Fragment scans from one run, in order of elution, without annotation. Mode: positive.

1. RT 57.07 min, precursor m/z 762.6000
[227.2003,26],
[233.1747,45],
[255.2318,27],
[256.2628,12],
[283.2627,21],
[284.2946,9],
[291.2158,10],
[303.3050,9],
[307.2622,11],
[309.2773,17],
[321.3146,9],
[338.3420,19],
[353.1254,9],
[374.3024,45],
[389.2499,22],
[393.2972,100],
[394.2999,19],
[447.2928,25],
[463.2684,12],
[505.3353,25],
[506.3372,9],
[509.4525,11],
[521.3112,11],
[563.3771,26],
[579.3540,13],
[621.4178,26],
[622.4239,11],
[637.3943,15],
[679.4597,33],
[680.4656,10],
[685.4357,19],
[686.4345,10],
[695.4325,15],
[737.5002,39],
[738.5051,13],
[753.4748,16]

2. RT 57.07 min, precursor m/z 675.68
[191.1793,7],
[198.1852,5],
[205.1952,6],
[212.2006,6],
[219.2099,5],
[226.2163,6],
[227.2000,10],
[233.1746,30],
[233.2254,6],
[247.2405,7],
[251.1834,5],
[255.2312,8],
[268.2641,6],
[282.2784,5],
[283.2624,12],
[291.2162,8],
[303.3043,53],
[304.3075,14],
[309.2783,6],
[321.3148,60],
[322.3179,15],
[338.3413,100],
[339.3447,28],
[340.3569,24],
[389.2529,6],
[393.2993,6],
[447.2946,8],
[463.2653,6],
[505.3361,11],
[521.3085,7],
[563.3856,8],
[565.2884,10],
[579.3495,6],
[621.4182,11],
[637.3864,5],
[673.3395,15]

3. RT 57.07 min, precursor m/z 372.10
[111.0444,55],
[112.0476,4],
[129.0547,76],
[130.0581,6],
[147.0651,14],
[268.2630,11],
[268.9772,13],
[285.0093,100],
[286.0095,29],
[287.0068,20],
[288.0063,4],
[299.0616,8],
[343.0809,5],
[355.0695,19],
[356.0698,8],
[357.0680,5]

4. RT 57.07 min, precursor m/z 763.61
[227.2006,27],
[233.1745,46],
[255.2313,28],
[256.2621,19],
[283.2611,20],
[284.2936,12],
[303.3034,13],
[307.2622,17],
[309.2784,13],
[313.2007,14],
[338.3418,31],
[374.3025,68],
[375.3041,14],
[389.2495,21],
[393.2971,100],
[394.3001,25],
[447.2920,31],
[463.2680,14],
[496.3289,18],
[505.3359,26],
[509.4551,22],
[521.3116,15],
[523.4720,13],
[563.3773,25],
[579.3484,17],
[621.4186,44],
[622.4172,17],
[637.3920,16],
[679.4588,35],
[680.4616,14],
[695.4362,16],
[737.5034,41],
[738.5067,13],
[753.4722,13]

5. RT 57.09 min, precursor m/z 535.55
[149.1325,4],
[219.2107,7],
[281.2948,25],
[282.2788,100],
[299.0614,8],
[299.3054,19],
[413.2659,4]

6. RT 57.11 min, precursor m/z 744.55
[109.1015,5],
[115.0756,19],
[117.0912,24],
[124.9999,5],
[149.0232,22],
[157.1222,6],
[175.1329,9],
[184.0732,100]

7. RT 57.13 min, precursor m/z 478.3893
[57.0707,10],
[59.0499,6],
[69.0706,5],
[71.0863,12],
[81.0705,5],
[83.0861,5],
[85.1017,4],
[88.1127,100],
[89.0603,18],
[89.1159,6],
[95.0860,5],
[109.1016,4],
[133.0862,5],
[149.0233,28]

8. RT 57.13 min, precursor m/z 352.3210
[55.0551,17],
[57.0707,47],
[59.0499,8],
[67.0550,43],
[69.0706,56],
[71.0863,41],
[74.0608,8],
[79.0549,6],
[81.0705,90],
[82.0737,7],
[83.0861,49],
[85.0654,6],
[85.1018,19],
[89.0602,11],
[93.0703,16],
[95.0860,100],
[96.0893,7],
[97.0652,7],
[97.1016,38],
[107.0860,16],
[109.1015,56],
[111.0806,6],
[111.1171,15],
[119.0856,6],
[121.1014,21],
[123.1170,31],
[130.1591,18],
[133.1014,11],
[135.1169,19],
[137.1326,12],
[147.1168,9],
[149.1326,11],
[153.1273,8],
[161.1323,9],
[335.2938,7],
[350.1864,11]

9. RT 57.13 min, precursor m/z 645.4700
[313.2708,94],
[334.1039,18],
[441.2917,100],
[537.4898,31],
[538.4969,22],
[591.3879,24],
[634.5461,22]

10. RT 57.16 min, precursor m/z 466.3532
[55.0551,6],
[56.0503,16],
[57.0343,5],
[57.0707,47],
[58.0659,11],
[59.0499,25],
[67.0549,9],
[69.0706,21],
[71.0863,45],
[74.0607,88],
[74.0971,100],
[75.1003,6],
[76.0400,12],
[76.0763,80],
[81.0705,17],
[83.0861,19],
[85.1017,21],
[87.0445,6],
[89.0603,30],
[93.0705,6],
[95.0861,20],
[97.0654,5],
[97.1016,14],
[107.0858,7],
[109.1016,13],
[116.1437,5],
[121.0650,5],
[121.1014,10],
[123.1171,8],
[125.0960,5],
[130.1592,14],
[133.0860,7],
[135.1168,10],
[149.0233,62],
[149.1326,6],
[385.2930,7]

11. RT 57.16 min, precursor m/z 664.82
[227.2003,4],
[233.1743,8],
[259.2418,25],
[260.2453,4],
[311.2939,7],
[361.2731,31],
[362.2762,7],
[383.1399,6],
[439.2029,30],
[440.2065,10],
[495.2654,100],
[496.2688,39],
[497.2722,8],
[551.3281,29],
[552.3320,13],
[607.3931,5],
[647.5037,4]

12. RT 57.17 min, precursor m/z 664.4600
[233.1743,7],
[259.2416,23],
[311.2939,5],
[361.2732,29],
[362.2766,5],
[383.1398,5],
[439.2026,28],
[440.2061,9],
[495.2654,100],
[496.2685,38],
[497.2719,8],
[551.3282,28],
[552.3314,13],
[621.4199,4]

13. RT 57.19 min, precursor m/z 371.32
[111.0444,41],
[129.0547,61],
[130.0580,5],
[147.0651,11],
[268.2632,9],
[268.9774,11],
[285.0092,100],
[286.0095,26],
[287.0069,15],
[299.0615,9],
[355.0693,21],
[356.0702,8],
[357.0681,5]

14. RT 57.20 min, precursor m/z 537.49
[281.2949,27],
[282.2782,100],
[283.2819,22],
[299.3052,19]

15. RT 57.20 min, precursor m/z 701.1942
[149.0232,9],
[175.1329,6],
[460.3993,86],
[461.4024,100],
[462.4051,23],
[698.6287,13],
[699.4843,4],
[699.6316,61]

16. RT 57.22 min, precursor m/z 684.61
[189.1638,6],
[233.1744,4],
[259.2417,24],
[260.2452,7],
[361.2733,15],
[362.2758,5],
[363.2884,10],
[446.3836,8],
[460.3999,100],
[461.4031,31],
[462.4067,4],
[684.6128,74]

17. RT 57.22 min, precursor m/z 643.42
[211.0941,4],
[233.1746,14],
[253.1406,100],
[254.1441,16],
[283.2625,11],
[291.2172,4],
[301.1407,15],
[309.2780,8],
[313.2734,4],
[389.2544,5],
[413.2656,79],
[414.2689,23],
[447.2918,7],
[505.3336,7],
[563.3767,7],
[621.4175,8],
[641.4343,15]

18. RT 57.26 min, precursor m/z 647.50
[189.1637,11],
[233.1739,4],
[259.2417,24],
[260.2443,5],
[269.2254,4],
[291.1138,15],
[312.3243,5],
[329.1665,4],
[347.1764,48],
[348.1799,10],
[361.2724,10],
[385.2282,16],
[386.2325,5],
[389.2683,16],
[390.2714,4],
[391.2831,6],
[403.2377,7],
[441.2912,100],
[442.2943,32],
[443.2993,4],
[535.2397,5],
[591.3956,25],
[592.3992,13]

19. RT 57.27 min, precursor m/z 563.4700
[173.0784,8],
[282.2786,6],
[301.1404,25],
[302.1441,5],
[310.3098,5],
[413.2655,100],
[414.2688,32],
[415.2717,5],
[563.4644,14]

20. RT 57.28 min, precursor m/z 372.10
[111.0444,26],
[129.0547,33],
[147.0651,7],
[268.2630,5],
[268.9775,12],
[285.0093,100],
[286.0096,28],
[287.0067,18],
[299.0613,8],
[355.0694,19],
[356.0697,8],
[357.0682,6]

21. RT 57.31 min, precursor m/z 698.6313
[58.0659,5],
[59.0499,16],
[144.1019,6],
[162.1123,5],
[460.3989,100],
[461.4022,31],
[462.4049,5],
[698.6279,5]

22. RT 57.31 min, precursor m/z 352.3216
[55.0551,15],
[57.0707,47],
[59.0499,7],
[67.0550,48],
[69.0706,52],
[71.0862,41],
[74.0607,11],
[79.0548,9],
[81.0704,97],
[83.0861,49],
[85.1017,15],
[89.0602,13],
[93.0704,14],
[95.0860,100],
[97.0653,8],
[97.1016,35],
[101.0601,7],
[107.0859,17],
[109.1015,59],
[111.0808,7],
[111.1171,14],
[119.0857,10],
[121.1014,23],
[123.1170,32],
[130.1591,21],
[133.1012,11],
[135.1169,19],
[137.1324,12],
[141.1273,7],
[147.1167,9],
[149.1325,11],
[161.1323,9],
[163.1480,7],
[190.0397,9],
[335.2939,7],
[350.1863,12]

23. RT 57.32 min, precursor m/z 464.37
[129.0545,4],
[133.0858,8],
[135.1167,9],
[149.0233,100],
[149.1324,8],
[150.0262,4],
[167.0338,13],
[167.0546,5],
[177.1638,5],
[189.0056,6],
[223.0629,5],
[225.0424,5],
[299.0616,5],
[313.2039,13],
[328.1806,6],
[331.2150,7],
[359.0278,26],
[360.0287,13],
[361.0259,11],
[385.2926,15],
[389.2176,18],
[390.2231,4]

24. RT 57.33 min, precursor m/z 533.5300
[147.1165,5],
[149.0233,7],
[149.1324,29],
[151.1482,6],
[153.1272,14],
[157.1222,10],
[163.1480,22],
[167.1429,11],
[174.0719,5],
[175.1330,17],
[177.0884,5],
[177.1638,11],
[181.1586,7],
[191.1792,12],
[207.1016,6],
[209.1904,5],
[219.2105,48],
[220.2134,5],
[227.2004,7],
[233.1743,6],
[237.2211,27],
[239.0950,5],
[241.0005,5],
[253.1410,8],
[299.0610,7],
[301.1405,27],
[302.1442,6],
[313.2043,9],
[331.2135,5],
[335.1172,6],
[341.2343,7],
[353.1273,14],
[413.2653,100],
[414.2692,30],
[415.2741,7],
[531.3900,7]

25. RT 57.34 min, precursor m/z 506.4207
[57.0707,14],
[59.0500,17],
[69.0706,11],
[71.0863,12],
[81.0705,8],
[83.0861,9],
[85.1017,7],
[87.0446,4],
[89.0603,8],
[95.0860,8],
[97.1017,8],
[109.1015,5],
[116.1437,100],
[117.1470,9],
[121.1014,6],
[135.1169,5],
[149.0233,12],
[149.1325,4]

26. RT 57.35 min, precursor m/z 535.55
[149.1328,4],
[219.2108,6],
[254.2471,7],
[281.2947,27],
[282.2787,100],
[299.0611,8],
[299.3052,20],
[310.3101,7],
[413.2648,5]

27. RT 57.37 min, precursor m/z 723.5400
[199.1688,17],
[227.1997,21],
[233.1744,100],
[236.1487,16],
[255.2316,15],
[291.2138,23],
[297.2570,36],
[309.2261,16],
[309.2780,16],
[313.2729,18],
[361.2729,22],
[363.2884,16],
[367.2703,18],
[389.2496,52],
[393.2969,16],
[413.2656,58],
[439.2040,19],
[447.2916,62],
[467.3067,15],
[474.3763,26],
[495.2647,89],
[496.2676,38],
[500.3933,19],
[505.3342,57],
[537.4865,30],
[551.3274,64],
[552.3331,28],
[563.3773,50],
[579.3474,18],
[621.4188,62],
[622.4207,16],
[679.4615,55],
[680.4640,18],
[721.4747,19]

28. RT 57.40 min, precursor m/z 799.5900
[223.0630,11],
[225.0412,10],
[227.1996,33],
[228.2030,12],
[233.1740,100],
[250.1781,11],
[255.2307,10],
[279.1578,81],
[280.1617,13],
[283.2628,47],
[291.2161,15],
[307.2630,50],
[309.2774,34],
[311.2927,10],
[313.1993,10],
[331.2074,11],
[389.2506,39],
[413.2634,47],
[414.2690,11],
[447.2913,39],
[447.3460,14],
[505.3322,47],
[523.4696,16],
[561.3568,10],
[563.3740,41],
[564.3792,12],
[621.4147,41],
[679.4572,62],
[680.4615,10],
[685.4230,10],
[737.5020,67],
[738.5070,32],
[795.5436,56],
[796.5447,42],
[797.5267,27],
[797.6653,11]

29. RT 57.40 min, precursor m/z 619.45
[175.1329,100],
[176.1363,11],
[177.1637,20],
[191.1792,11],
[219.2107,13],
[227.1264,12],
[227.2000,25],
[228.1189,10],
[229.1410,34],
[233.1741,51],
[247.2418,43],
[255.2315,11],
[265.2520,26],
[282.2788,64],
[283.2590,23],
[284.2940,45],
[291.2162,12],
[299.2574,17],
[303.3041,36],
[321.3148,34],
[322.3167,11],
[338.3412,59],
[339.3451,15],
[340.3562,12],
[353.1264,11],
[389.2512,17],
[413.2632,18],
[447.2927,24],
[469.3271,11],
[505.3338,25],
[523.4719,17],
[524.4784,12],
[563.3765,24],
[572.5377,11],
[579.3492,11],
[617.4529,16]

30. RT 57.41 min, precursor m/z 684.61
[189.1637,20],
[191.1798,4],
[233.1746,11],
[259.2418,71],
[260.2451,21],
[261.2571,10],
[309.2783,4],
[359.0284,8],
[361.2733,50],
[362.2767,17],
[363.2883,27],
[364.2924,7],
[389.2505,6],
[413.2666,5],
[442.3472,4],
[446.3839,19],
[447.2935,8],
[447.3871,4],
[460.4012,100],
[461.4045,31],
[462.4073,5],
[497.2719,6],
[505.3346,6],
[553.3361,4],
[563.3782,6],
[621.4171,6],
[647.5034,9],
[648.5084,7],
[649.5165,5],
[679.4600,7],
[684.6133,91]

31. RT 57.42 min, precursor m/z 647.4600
[189.1637,3],
[227.2004,1],
[233.1742,2],
[259.2417,9],
[260.2450,2],
[269.2254,2],
[291.1140,4],
[312.3263,1],
[329.1644,1],
[347.1765,11],
[348.1799,2],
[361.2732,5],
[385.2278,4],
[386.2289,1],
[389.2680,6],
[390.2711,2],
[403.2359,2],
[441.2912,25],
[442.2950,9],
[535.2416,1],
[537.4841,1],
[591.3967,8],
[592.3987,3],
[621.4147,1],
[647.4561,100]

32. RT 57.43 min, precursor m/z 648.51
[189.1635,11],
[227.1996,6],
[233.1739,10],
[235.0512,5],
[259.2417,32],
[260.2447,8],
[269.2255,8],
[291.1141,18],
[312.3255,10],
[347.1766,46],
[348.1798,12],
[361.2733,17],
[362.2738,4],
[385.2282,18],
[386.2303,5],
[389.2687,19],
[390.2702,8],
[391.2811,7],
[403.2381,6],
[441.2910,100],
[442.2943,39],
[443.2984,6],
[505.3310,4],
[591.3962,25],
[592.4014,10],
[621.4142,4]

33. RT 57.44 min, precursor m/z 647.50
[189.1636,11],
[259.2417,37],
[260.2455,7],
[269.2253,8],
[291.1141,14],
[312.3256,5],
[347.1765,48],
[348.1795,10],
[361.2730,19],
[362.2754,4],
[385.2289,16],
[386.2318,4],
[389.2684,22],
[390.2719,6],
[391.2831,5],
[403.2400,8],
[423.2063,4],
[441.2910,100],
[442.2944,33],
[443.2978,5],
[535.2419,5],
[591.3959,26],
[592.3998,12]

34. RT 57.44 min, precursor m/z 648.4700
[189.1636,12],
[233.1731,4],
[259.2417,45],
[260.2452,8],
[264.2681,5],
[269.2250,9],
[291.1142,19],
[312.3263,7],
[347.1765,50],
[348.1799,11],
[361.2735,21],
[362.2772,7],
[363.2861,6],
[385.2289,19],
[386.2304,4],
[389.2681,28],
[390.2718,9],
[391.2823,10],
[403.2376,8],
[423.2058,4],
[441.2911,100],
[442.2942,40],
[443.2981,7],
[535.2405,5],
[591.3947,27],
[592.3997,13]

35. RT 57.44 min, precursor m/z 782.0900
[227.2003,10],
[233.1744,13],
[255.2313,5],
[283.2624,4],
[301.1405,9],
[389.2503,10],
[393.2968,100],
[394.3002,10],
[413.2656,49],
[414.2691,6],
[447.2920,12],
[495.2660,4],
[505.3342,13],
[509.4557,5],
[523.4723,5],
[563.3762,13],
[621.4174,13],
[679.4598,14],
[737.5008,14]

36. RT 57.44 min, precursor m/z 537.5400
[149.1327,5],
[151.1481,5],
[219.2107,5],
[254.2470,15],
[264.2674,7],
[281.2948,25],
[282.2782,100],
[283.2830,22],
[299.0612,12],
[299.3054,17],
[300.0612,4],
[300.3100,4],
[309.3247,4],
[310.3091,20],
[353.1254,4]

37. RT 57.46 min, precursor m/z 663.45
[189.1636,5],
[259.2418,32],
[361.2732,34],
[383.1412,4],
[439.2029,28],
[440.2058,8],
[495.2660,100],
[496.2691,36],
[497.2719,6],
[551.3287,29],
[552.3319,11],
[607.3904,4],
[647.5034,9]

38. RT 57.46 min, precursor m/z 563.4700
[173.0784,9],
[282.2786,6],
[301.1406,23],
[302.1436,4],
[310.3103,5],
[413.2657,100],
[414.2690,31],
[415.2723,4],
[563.4648,12]

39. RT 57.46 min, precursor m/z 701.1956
[149.0233,10],
[175.1329,8],
[312.3260,4],
[460.3995,85],
[461.4026,100],
[462.4054,22],
[474.4162,11],
[475.4196,13],
[698.6292,16],
[699.4808,7],
[699.6321,65]

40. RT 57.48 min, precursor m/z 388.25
[111.0444,28],
[129.0547,56],
[130.0581,4],
[133.0860,12],
[147.0652,20],
[149.0447,5],
[167.0553,10],
[223.0636,24],
[224.0639,4],
[225.0428,16],
[268.9780,12],
[285.0094,100],
[286.0096,25],
[287.0070,17],
[299.0612,24],
[300.0615,6],
[355.0695,96],
[356.0701,37],
[357.0675,27]

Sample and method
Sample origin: Theonella swinhoei
MS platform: Q Exactive
Preparation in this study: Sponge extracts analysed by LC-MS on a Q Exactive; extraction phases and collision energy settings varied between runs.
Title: Theonella swinhoei (white chemotype)
